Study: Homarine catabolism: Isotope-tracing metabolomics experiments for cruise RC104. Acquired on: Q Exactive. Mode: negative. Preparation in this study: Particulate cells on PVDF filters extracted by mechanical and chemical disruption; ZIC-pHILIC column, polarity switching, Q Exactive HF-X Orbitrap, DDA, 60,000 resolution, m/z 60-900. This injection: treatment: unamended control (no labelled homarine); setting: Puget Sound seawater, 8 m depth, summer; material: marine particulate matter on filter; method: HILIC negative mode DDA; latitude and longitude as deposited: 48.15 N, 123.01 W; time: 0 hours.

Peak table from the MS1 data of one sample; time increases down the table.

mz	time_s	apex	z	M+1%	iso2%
166.927	664	3.8e4	-	-	-
208.940	664	3.6e4	-	-	-
151.950	664	3.0e4	-	-	-
211.946	664	2.4e4	-	-	-
168.924	664	1.9e4	-	-	-
193.815	664	1.6e4	-	-	-
153.867	664	1.5e4	-	-	-
174.826	665	3.1e4	-	-	-
201.801	665	3.1e4	-	-	-
211.279	665	3.0e4	-	-	-
210.938	665	2.4e4	-	-	-
190.942	665	1.7e4	-	-	-
72.992	665	1.1e4	-	-	-
312.130	667	2.6e4	-	-	-
187.061	667	1.5e4	-	-	-
121.028	668	4.3e4	-	-	-
85.028	670	4.3e4	-	-	-
99.019	670	2.6e4	-	-	-
96.976	671	7.0e4	-	-	-
212.131	671	2.9e4	-	-	-
61.036	671	2.5e4	-	-	-
114.900	671	2.4e4	-	-	-
139.974	671	1.5e4	-	-	-
211.787	671	1.1e4	-	-	-
212.123	672	1.7e4	-	-	-
160.953	672	1.2e4	-	-	-
148.050	673	6.7e4	-	-	-
120.055	673	6.6e4	-	-	-
131.035	673	5.7e4	-	-	-
122.035	673	4.7e4	-	-	-
138.066	673	4.6e4	-	-	-
157.051	673	4.2e4	-	-	-
118.040	673	4.0e4	-	-	-
150.066	673	3.8e4	-	-	-
107.024	673	3.5e4	-	-	-
111.055	673	3.2e4	-	-	-
125.034	673	2.7e4	-	-	-
175.061	673	2.5e4	-	-	-
189.077	673	2.2e4	-	-	-
65.997	673	1.9e4	-	-	-
